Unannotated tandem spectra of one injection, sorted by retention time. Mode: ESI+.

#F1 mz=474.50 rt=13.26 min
          m/z    Intensität
      147.067            28
      221.088            31
      279.232            24
      295.109            16
      341.023           100
      342.017            32
      343.014            17
      369.127            18
      412.289            24
      429.089            66
      430.086            21
      430.295            23
      431.090            24
      445.124            75
      446.118            32
      447.126            26
      448.120            23
      454.298            24
      457.158            18
      460.275            15
      462.113            28
      463.140            17
      464.281            63
      465.293            34
      466.182            18
      468.195            17
      470.275            24
      472.304            16

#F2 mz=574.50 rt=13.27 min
          m/z    Intensität
      207.114            14
      341.118            26
      359.126            61
      360.127            13
      381.109            19
      421.220            11
      470.269            25
      504.315            35
      505.317            12
      511.192            37
      512.197            17
      522.324            12
      529.212            63
      530.209            29
      547.211            21
      548.214            14
      551.297            18
      558.336            12
      561.319            13
      562.274            13
      563.325            16
      564.350            16
      565.227           100
      566.234            38
      566.371            15
      567.240            23
      568.244            12
      569.266            23

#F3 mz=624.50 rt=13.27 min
          m/z    Intensität
      221.084            13
      281.049             9
      299.137            11
      345.152             9
      355.071            44
      356.074            14
      357.063            12
      397.082           100
      398.085            14
      399.086            13
      415.327            14
      603.187            83
      604.188            27
      605.191            22
      606.190            17
      607.184             9
      607.335            10
      609.234            16
      609.365            14
      610.187            74
      611.186            32
      612.183            35
      613.180            15
      613.420             9
      614.177            12
      615.252            13
      618.292             9
      619.312             8

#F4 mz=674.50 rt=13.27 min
          m/z    Intensität
      299.140            75
      300.146            13
      315.119            15
      411.155            13
      429.085            16
      429.165           100
      430.167            23
      511.198            14
      529.211            14
      629.239            13
      631.234            43
      632.242            20
      649.248            34
      651.342            37
      653.226            13
      653.378            35
      656.266            11
      657.238            31
      658.385            14
      659.323            14
      663.264            33
      664.297            14
      665.246            26
      665.322            28
      666.255            13
      666.335            12
      669.199            38
      670.359            12

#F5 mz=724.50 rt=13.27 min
          m/z    Intensität
      159.093             6
      217.080             5
      499.112            10
      669.199            12
      670.203             6
      671.199             5
      672.218             5
      701.225            33
      701.398             6
      702.228            12
      703.221            41
      704.214            15
      704.395             8
      705.231            10
      707.140             4
      708.294             4
      709.401             5
      710.377             7
      714.229             7
      715.204             9
      716.221             6
      716.401             4
      717.235             4
      717.374             6
      719.238           100
      720.237            46
      721.223            31
      722.228             9

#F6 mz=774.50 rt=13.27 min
          m/z    Intensität
       86.097            51
      120.082            85
      129.102            57
      159.092            78
      674.868            44
      719.390            49
      755.364            45
      758.237            47
      759.213           100
      760.223            70
      760.925            57
      761.513            55
      761.980            55
      762.309            59
      762.907            81
      763.037            62
      763.227            71
      763.422            71
      765.510            51
      767.234            43
      770.408            46
      770.496            57

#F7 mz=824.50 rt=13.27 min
          m/z    Intensität
       70.065            34
       86.097            41
      120.082            82
      129.104            66
      159.093            80
      654.336            35
      762.909            48
      763.400            47
      801.440            39
      803.304           100
      803.936            37
      804.280            42
      809.135            34
      810.197            52
      810.733            37
      813.456            34
      814.448            37
      821.254            36
      822.457            43

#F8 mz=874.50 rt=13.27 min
          m/z    Intensität
       86.096            55
      120.081            88
      129.102            59
      159.094            70
      762.910            50
      845.952            50
      849.922            49
      851.924            58
      852.528            55
      853.029            83
      853.148            52
      854.258            46
      854.328            68
      854.525            63
      854.767            47
      855.488            46
      856.756           100
      857.539            49
      858.826            46
      862.636            51
      863.380            48
      863.740            51
      863.974            61
      864.255            48
      865.260            62
      867.446            51

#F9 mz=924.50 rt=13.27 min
          m/z    Intensität
       86.096            56
      120.080            78
      129.100            60
      204.088            68
      366.138            82
      657.236            65
      845.946            50
      873.954            51
      905.481            71
      906.758           100
      906.861            77
      907.869            51
      907.992            85
      908.057            88
      908.251            68
      909.116            75
      909.251            91
      909.386            51
      909.459            62
      909.644            51
      911.761            67
      913.075            49
      913.288            60
      917.011            55
      919.346            59
      921.451            65
      921.984            60

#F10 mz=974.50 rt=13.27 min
          m/z    Intensität
      138.055            25
      204.087            39
      366.143            54
      657.233            54
      863.991            27
      951.485            22
      953.508            24
      968.507            26
      969.204           100
      969.465            30
      969.626            26
      970.028            29
      970.285            30
      970.413            26
      970.527            31
      970.601            49
      970.676            26
      970.810            63
      971.277            24
      971.521            30
      971.643            38
      971.824            27
      971.892            25
      972.025            52
      972.334            23
      972.433            32
      972.907            31
      974.511            26

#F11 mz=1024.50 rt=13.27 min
          m/z    Intensität
      204.089            46
      366.142            75
      657.236            67
     1001.994            35
     1003.658            65
     1003.762            61
     1003.890            39
     1004.003            49
     1004.122            33
     1004.520            33
     1004.683            57
     1004.946            31
     1005.152            95
     1005.328           100
     1005.513            40
     1005.860            31
     1006.043            39
     1006.124            41
     1006.342            34
     1006.560            39
     1006.680            47
     1006.817            57
     1007.511            39
     1007.888            32
     1008.085            63
     1008.320            52
     1009.723            34
     1021.535            41

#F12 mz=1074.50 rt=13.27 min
          m/z    Intensität
      138.054            31
      204.084            58
      366.140           100
      657.228            85
     1050.535            40
     1052.260            34
     1052.750            36
     1056.625            34
     1059.109            33
     1059.816            43
     1060.050            38
     1063.704            33
     1067.607            32
     1068.538            31
     1072.586            32

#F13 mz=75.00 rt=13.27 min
          m/z    Intensität
       50.013             5
       53.003            21
       53.039             6
       54.001             4
       55.054             8
       56.966             5
       59.050           100
       60.054            17
       60.082             4
       61.028            10
       63.023             2
       65.037             3
       66.043             7
       69.046            29
       70.065            13
       72.042             3
       72.082             2
       73.065             7

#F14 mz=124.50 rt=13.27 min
          m/z    Intensität
       55.053            10
       58.065            39
       59.047            42
       59.072            15
       60.051            13
       65.038            18
       70.065             8
       72.079            19
       73.064            19
       77.038            14
       79.053            10
       81.067             6
       84.045             7
       91.056             7
       92.048             6
       93.035             7
       93.054            11
      107.077             6
      109.007            13
      110.062            11
      114.092             7
      115.051             9
      117.055             7
      118.085           100
      119.087            13
      120.079            10
      121.027            26
      122.096            16

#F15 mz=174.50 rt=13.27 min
          m/z    Intensität
       55.052            33
       69.068            24
       73.064            43
       77.036            33
       84.957            47
       91.054            25
       93.060            33
      105.069            47
      112.899            25
      114.961            28
      115.057            35
      117.067            29
      131.080            28
      133.065            25
      135.043            81
      135.101            60
      136.038            30
      139.113            31
      143.101            28
      149.023           100
      150.023            32
      152.063            41
      152.140            37
      158.096            31
      161.099            32
      162.113            32
      163.039            58
      170.095            32

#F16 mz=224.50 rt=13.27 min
          m/z    Intensität
       55.055            38
       67.054            47
       69.070            30
       77.039            18
       81.070            42
       83.086            37
       91.056            16
       93.070            26
       95.085            74
       97.101            17
      109.101            52
      119.085            34
      133.101            38
      137.095            16
      147.119            22
      149.023            86
      159.066            28
      163.076            18
      165.059            24
      175.149            95
      176.153            22
      177.128            19
      193.160            63
      205.158           100
      206.163            20
      211.172            54
      217.106            28
      220.184            25

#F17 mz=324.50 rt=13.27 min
          m/z    Intensität
       85.029             6
       91.055             5
      112.895            10
      114.892             5
      133.094             4
      136.076             4
      157.122             4
      179.107            10
      216.103             4
      218.081             4
      229.105             4
      243.116             6
      269.123             6
      272.111             5
      277.216             5
      291.209             7
      293.212             7
      295.210             5
      297.131             6
      301.146             4
      313.255             4
      314.142             6
      315.133           100
      316.135            23
      316.244            12
      317.123            10
      318.277            14
      320.300             4

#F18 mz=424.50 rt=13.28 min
          m/z    Intensität
      112.896            18
      135.120            11
      147.066             8
      147.117             9
      149.023            17
      185.118            23
      200.156            11
      207.035            10
      221.087             9
      295.111            10
      296.108            10
      306.212            10
      321.258            14
      339.267            24
      341.017             9
      401.160            11
      407.186             8
      409.177            13
      411.208             8
      412.294            15
      413.299            12
      413.335             8
      414.136            14
      414.299           100
      415.297            41
      417.162            16
      418.201             9
      420.344             8

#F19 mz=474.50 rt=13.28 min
          m/z    Intensität
      147.068            31
      221.086            22
      281.054            17
      295.108            23
      339.276            17
      341.021            80
      342.024            35
      343.018            18
      369.126            21
      429.095            56
      430.089            20
      430.295            19
      431.089            16
      445.123           100
      446.123            40
      447.126            32
      453.202            16
      454.296            29
      455.275            20
      458.291            15
      459.181            15
      462.108            22
      462.150            18
      464.173            19
      464.285            93
      465.281            29
      467.201            22
      470.264            33

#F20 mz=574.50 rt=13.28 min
          m/z    Intensität
      207.114            20
      341.112            32
      359.122            74
      360.131            21
      361.140            12
      381.103            26
      470.265            15
      471.260            12
      488.275            14
      504.307            28
      511.197            47
      512.199            20
      522.328            15
      529.202            69
      530.213            35
      547.221            24
      548.209            15
      550.307            13
      551.301            12
      557.294            12
      560.242            17
      565.225           100
      566.234            38
      567.237            13
      567.320            14
      568.239            23
      570.251            12
      571.271            13

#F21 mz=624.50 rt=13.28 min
          m/z    Intensität
      221.083             8
      281.049             9
      299.138            12
      355.069            24
      356.067            10
      357.065             6
      397.078           100
      398.078            24
      399.084            10
      601.206             6
      603.184            62
      604.178            25
      605.179            15
      606.186            14
      607.213             6
      608.193             6
      609.217            11
      609.371             7
      610.181            48
      611.178            20
      612.182            24
      613.201             8
      614.168             8
      615.232             7
      617.234            10
      618.275            10
      619.292             9
      620.281             5

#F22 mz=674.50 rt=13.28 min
          m/z    Intensität
      274.096            14
      299.139            80
      300.142            22
      333.124            14
      429.091            18
      429.168           100
      430.171            21
      511.206            15
      529.204            18
      631.239            36
      649.249            48
      651.265            18
      651.354            30
      652.354            15
      653.215            14
      653.393            25
      657.236            34
      657.342            15
      658.246            16
      663.261            28
      663.322            11
      664.262            14
      665.250            20
      665.317            32
      666.251            15
      667.344            18
      669.196            35
      671.214            15

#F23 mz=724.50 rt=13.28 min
          m/z    Intensität
      451.140             4
      499.115             7
      515.107             4
      576.234             4
      649.189             4
      669.201            17
      671.194             6
      701.229            26
      701.376             5
      702.147             6
      702.234            12
      703.200            33
      703.274            10
      704.220             9
      706.208             4
      706.416             5
      707.160             6
      710.205             8
      711.396             5
      713.431             5
      715.223             4
      715.333             4
      717.381             5
      719.235           100
      719.419             4
      720.241            32
      721.239            22
      722.239             9

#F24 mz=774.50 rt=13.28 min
          m/z    Intensität
       86.098            37
      120.083            59
      129.101            57
      159.092           100
      261.128            38
      323.260            36
      439.261            35
      650.354            39
      690.371            38
      712.389            39
      747.371            48
      751.415            44
      754.533            37
      757.357            51
      759.234            59
      760.256            46
      762.079            69
      762.633            54
      762.914            59
      763.135            40
      763.408            85
      764.269            38
      764.380            39
      765.460            40
      768.826            38
      771.327            38
      771.428            40
      772.410            46

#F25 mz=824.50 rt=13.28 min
          m/z    Intensität
       86.097            74
      120.082            93
      129.103           100
      159.094            80
      658.250            47
      719.372            62
      761.451            48
      762.903            73
      763.406            60
      763.909            51
      794.406            49
      803.297            83
      805.382            65
      805.609            64
      807.401            48
      809.428            67
      810.433            73
      811.998            59
      813.343            48
      814.439            51
      815.226            50
      815.461            69
      817.466            50

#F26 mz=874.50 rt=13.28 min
          m/z    Intensität
       86.094            66
      120.079            99
      129.101            81
      159.091            94
      217.083            52
      366.134            52
      657.237            56
      762.909            72
      763.413            58
      835.972            50
      849.611            50
      851.243            59
      851.786            59
      851.914            72
      852.021            50
      852.972            69
      853.217            82
      854.068            53
      854.245            58
      854.421           100
      854.931            51
      855.902            59
      857.976            48
      858.505            48
      863.491            59
      864.229            57
      871.232            80

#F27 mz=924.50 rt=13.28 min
          m/z    Intensität
      120.082            43
      129.103            44
      159.092            36
      204.087            39
      366.142            46
      657.230            34
      864.242            33
      904.497            39
      906.586            36
      906.730            36
      906.866            42
      907.354            35
      907.563            47
      908.160           100
      909.225            43
      909.315            32
      909.451            59
      910.846            48
      911.434            32
      911.959            62
      912.077            48
      913.459            51
      914.342            41
      917.494            34
      918.148            33
      918.505            45
      920.024            34
      922.500            37

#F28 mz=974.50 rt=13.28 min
          m/z    Intensität
      120.083            28
      138.056            32
      204.087            51
      274.097            31
      366.144            93
      657.235            58
      949.205            28
      951.989            31
      953.255            31
      954.470            38
      968.486            29
      968.936            37
      969.216            72
      969.326            48
      969.597            28
      970.047            30
      970.167            29
      970.470           100
      970.592            51
      970.661            31
      970.721            59
      970.836            52
      971.140            44
      971.408            48
      971.622            32
      971.728            28
      972.039            59
      972.900            29

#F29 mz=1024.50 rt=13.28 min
          m/z    Intensität
      204.086            46
      366.143            87
      657.230            89
     1000.763            34
     1003.706           100
     1003.868            40
     1003.969            44
     1004.336            42
     1004.640            45
     1005.025            52
     1005.212            54
     1005.313            60
     1005.425            40
     1006.072            53
     1006.536            32
     1006.610            38
     1006.747            63
     1006.842            57
     1007.117            37
     1007.319            36
     1007.475            35
     1007.723            35
     1008.173            35
     1008.323            29
     1010.562            53
     1011.029            41
     1012.511            35
     1013.769            38

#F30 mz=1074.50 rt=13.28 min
          m/z    Intensität
      204.084            64
      366.134           100
      657.234            84
      658.243            32
      952.503            35
     1051.057            35
     1051.557            33
     1053.352            35
     1053.676            39
     1053.964            49
     1055.651            51
     1056.160            38
     1056.403            44
     1060.129            35
     1060.586            32
     1061.408            37
     1061.625            31
     1061.795            33
     1068.278            31
     1071.980            46

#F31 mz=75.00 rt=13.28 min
          m/z    Intensität
       53.002            10
       53.038             5
       58.028             3
       58.066             4
       59.049           100
       60.050             7
       60.081             8
       61.030            20
       61.043             4
       69.044            44
       70.065            15
       72.081             7
       73.068             3

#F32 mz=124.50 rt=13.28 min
          m/z    Intensität
       55.055            13
       57.072             8
       58.066            36
       59.049            60
       59.073            29
       65.039            30
       67.056            10
       69.072            12
       70.064             9
       71.049             8
       72.082            29
       73.065            39
       77.038            17
       79.054            13
       80.050            10
       84.961            10
       91.054            22
      100.078             8
      107.076            20
      108.082            15
      114.092            12
      115.093            10
      118.087           100
      119.089            15
      120.083             9
      121.029            35
      121.095            13
      122.096            18

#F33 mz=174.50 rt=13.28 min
          m/z    Intensität
       73.065            45
       84.960            54
       88.022            26
       89.057            47
       91.055            28
      103.054            28
      107.049            36
      107.083            31
      112.894            26
      119.087            28
      121.100            43
      130.065            26
      131.089            27
      132.081            41
      133.066            46
      135.045            61
      135.102            54
      136.050            28
      137.054            25
      142.059            25
      149.027           100
      153.071            38
      156.088            33
      157.084            50
      161.101            49
      163.042            68
      163.077            36
      170.095            54

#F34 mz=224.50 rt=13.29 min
          m/z    Intensität
       55.054            33
       67.054            33
       69.070            19
       73.066            14
       81.071            42
       83.086            22
       93.069            22
       95.087            61
      109.100            33
      111.117            14
      119.085            17
      123.117            15
      129.072            17
      133.102            35
      135.118            21
      149.024            82
      159.066            22
      165.057            17
      175.149           100
      177.127            15
      193.159            60
      205.156            81
      206.162            17
      208.172            16
      211.171            40
      217.110            16
      219.174            15
      220.179            23

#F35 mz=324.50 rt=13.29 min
          m/z    Intensität
       85.027             5
      112.895             9
      114.891             5
      136.078             4
      157.115             5
      179.107            13
      190.085             6
      197.924             4
      199.170             5
      213.101             5
      243.114             6
      257.192             5
      273.125             5
      277.212             4
      283.174             4
      287.138             5
      291.220             9
      311.176             4
      313.148             4
      314.155             6
      315.135           100
      316.138            23
      316.250            14
      317.118             7
      318.273             8
      319.282             4
      321.142             4
      322.173             4

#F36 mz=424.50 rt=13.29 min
          m/z    Intensität
      112.897            13
      114.892             7
      133.093             9
      147.066             7
      207.032             9
      221.082             9
      262.759             7
      283.162             7
      295.107            11
      321.253             9
      339.272            12
      341.018             8
      399.303             7
      400.153             7
      401.160            18
      402.250             7
      407.160             8
      409.176            11
      411.190            10
      412.288            11
      413.187             7
      413.291            11
      414.145             7
      414.301           100
      415.307            34
      416.309            17
      417.215            10
      419.215             7

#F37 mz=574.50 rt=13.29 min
          m/z    Intensität
      207.113            18
      299.134            12
      313.120            15
      341.115            33
      342.112            12
      343.133            12
      359.125            64
      360.132            14
      381.103            19
      470.269            21
      504.313            19
      511.196            46
      512.195            17
      529.205            57
      530.212            21
      547.223            21
      548.210            10
      551.315            12
      553.281            15
      555.333            10
      558.350            17
      559.335            10
      560.247            11
      561.305            10
      562.383            10
      565.227           100
      566.233            49
      567.252            12

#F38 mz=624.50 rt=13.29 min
          m/z    Intensität
      221.083             8
      281.055             5
      299.145            15
      355.072            24
      356.074             7
      357.066             8
      397.084           100
      398.084            22
      399.088            12
      401.343             5
      415.322             6
      601.265             5
      602.261             6
      603.188            73
      604.195            26
      605.191            14
      606.191            17
      607.211             7
      607.342             7
      609.229            11
      610.183            33
      611.184            17
      612.189            12
      613.182             7
      613.318             5
      614.208             5
      615.438             6
      617.255             6

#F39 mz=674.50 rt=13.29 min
          m/z    Intensität
      299.142            58
      300.148            20
      315.114            11
      411.161            11
      429.088            17
      429.168           100
      430.169            22
      529.201            11
      631.246            29
      632.250            21
      649.249            23
      650.250            17
      651.258            22
      651.356            18
      653.392            21
      657.244            33
      657.333            11
      661.280            11
      663.277            37
      664.284            15
      665.243            22
      665.334            30
      666.233            15
      666.341            14
      667.299            25
      668.342            12
      669.206            30
      671.213            27

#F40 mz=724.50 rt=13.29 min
          m/z    Intensität
      120.082             4
      499.121             8
      500.110             5
      669.192            16
      670.203             9
      701.218            32
      701.383             5
      702.221            11
      703.205            30
      704.206            13
      705.218             7
      707.361             7
      709.373             6
      710.499             7
      711.241             6
      714.351             6
      715.246             5
      715.346             4
      715.421             5
      717.224             9
      718.239             6
      719.238           100
      719.332             6
      720.059             5
      720.237            44
      721.227            22
      722.204             8
      722.397             5

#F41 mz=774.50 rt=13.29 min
          m/z    Intensität
       70.064            44
       86.095            59
      120.081            86
      129.101            56
      130.063            39
      159.091            56
      567.278            51
      683.854            57
      684.378            41
      720.394            51
      751.390            71
      753.391            43
      754.539            40
      755.392            65
      756.334            46
      758.204            78
      759.271            50
      759.615            42
      760.218            47
      761.378            48
      762.896            78
      763.390           100
      764.404            58
      771.433            43
      772.400            60
      772.556            40
      772.912            39

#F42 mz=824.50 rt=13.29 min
          m/z    Intensität
       70.065            54
       86.097            54
      120.082            95
      129.103            97
      159.092           100
      762.907            78
      763.895            47
      776.040            49
      801.367            53
      803.311            90
      804.467            97
      805.463            51
      805.675            51
      806.759            54
      807.417            67
      809.131            51
      817.381            60
      819.291            46
      819.449            83

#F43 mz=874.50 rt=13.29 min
          m/z    Intensität
       86.095            74
      120.079           100
      129.102            74
      159.090            70
      204.089            56
      762.903            68
      763.401            97
      846.444            55
      851.484            61
      851.818            77
      852.467            57
      852.948            56
      853.050            56
      853.144            64
      854.210            63
      854.365            69
      855.496            63
      856.964            56
      859.445            85
      860.397            65
      861.458            61
      862.455            57
      862.834            61
      865.173            52
      865.404            54
      867.956            54
      870.472            50
      872.020            51

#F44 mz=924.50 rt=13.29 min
          m/z    Intensität
      120.081            44
      159.091            38
      204.086            44
      274.098            34
      366.142            62
      657.246            52
      902.414            38
      903.484            33
      906.643            76
      906.752            33
      907.007            34
      907.483            41
      907.923            42
      908.051            90
      908.168            39
      908.464            41
      909.379           100
      909.498            40
      910.712            62
      910.986            43
      911.245            34
      911.458            51
      912.964            33
      913.189            58
      916.427            36
      916.630            34
      920.496            33
      921.976            37

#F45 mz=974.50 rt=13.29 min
          m/z    Intensität
      120.081            37
      138.055            42
      204.087            54
      274.095            37
      366.140            92
      657.229            97
      920.197            39
      939.534            35
      955.987            39
      959.590            38
      961.518            38
      968.903            34
      969.147            94
      969.266            64
      969.378            51
      970.043            37
      970.442            39
      970.541           100
      970.643            48
      970.722            37
      970.803            62
      971.283            35
      971.508            42
      971.750            35
      971.958            43
      972.198            76
      972.884            64
      974.513            34

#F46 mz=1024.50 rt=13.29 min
          m/z    Intensität
      120.080            33
      204.087            49
      366.143            85
      657.233            86
     1003.657            54
     1003.795           100
     1003.947            36
     1004.074            34
     1004.190            40
     1004.533            42
     1004.825            43
     1005.070            38
     1005.188            73
     1005.293            59
     1005.420            62
     1005.807            61
     1006.027            36
     1006.161            46
     1006.542            92
     1006.694            37
     1007.102            37
     1007.418            55
     1007.564            39
     1008.084            37
     1008.458            46
     1011.888            47
     1012.661            37
     1014.138            50

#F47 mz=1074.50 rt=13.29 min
          m/z    Intensität
      204.086            45
      366.138           100
      657.234            83
     1047.940            37
     1051.016            40
     1051.560            34
     1052.646            34
     1053.552            37
     1053.852            37
     1055.606            36
     1060.161            57
     1062.285            44
     1062.589            43
     1062.841            35
     1063.093            45
     1063.520            45

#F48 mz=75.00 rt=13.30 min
          m/z    Intensität
       51.023             4
       53.002            26
       53.038             5
       55.054             3
       56.049             5
       58.069             6
       59.050           100
       60.051            10
       60.079             9
       61.028            17
       61.080             2
       65.038             5
       69.046            30
       70.066            11
       72.043             3
       72.083             8

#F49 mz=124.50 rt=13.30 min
          m/z    Intensität
       55.055             5
       57.063             5
       58.066            27
       59.049            40
       59.073            18
       65.040            11
       67.054            11
       69.044             6
       69.071             5
       72.082            14
       73.065            23
       77.039            11
       79.053             7
       84.958             5
       86.095             6
       89.060             9
       91.055            10
       93.064             7
      106.064             7
      109.058             6
      115.058            10
      116.070             7
      117.066            13
      118.087           100
      119.091             8
      120.076             7
      121.027            16
      122.095            16

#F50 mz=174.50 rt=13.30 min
          m/z    Intensität
       59.051            30
       73.064            35
       77.040            21
       79.054            23
       81.071            22
       84.961            29
       91.053            26
       93.068            26
      107.051            32
      112.896            39
      115.050            32
      117.065            25
      121.030            33
      125.987            21
      132.078            37
      133.065            33
      135.043           100
      136.096            24
      138.069            27
      141.956            27
      149.024            89
      150.028            30
      152.067            27
      156.099            21
      159.087            33
      163.040            32
      170.096            30
      172.106            39

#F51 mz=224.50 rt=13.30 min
          m/z    Intensität
       55.055            31
       67.054            46
       69.070            37
       79.055            18
       81.070            41
       83.085            24
       91.055            23
       93.071            25
       95.086           100
      109.102            45
      119.086            37
      121.102            16
      129.071            22
      133.101            29
      147.116            21
      149.024            81
      150.029            18
      159.065            28
      165.059            21
      175.149            98
      177.055            16
      193.158            73
      205.160            90
      206.163            16
      207.166            16
      211.174            45
      217.107            26
      220.184            42

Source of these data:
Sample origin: Homo sapiens
Mass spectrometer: TripleTOF 5600+
Study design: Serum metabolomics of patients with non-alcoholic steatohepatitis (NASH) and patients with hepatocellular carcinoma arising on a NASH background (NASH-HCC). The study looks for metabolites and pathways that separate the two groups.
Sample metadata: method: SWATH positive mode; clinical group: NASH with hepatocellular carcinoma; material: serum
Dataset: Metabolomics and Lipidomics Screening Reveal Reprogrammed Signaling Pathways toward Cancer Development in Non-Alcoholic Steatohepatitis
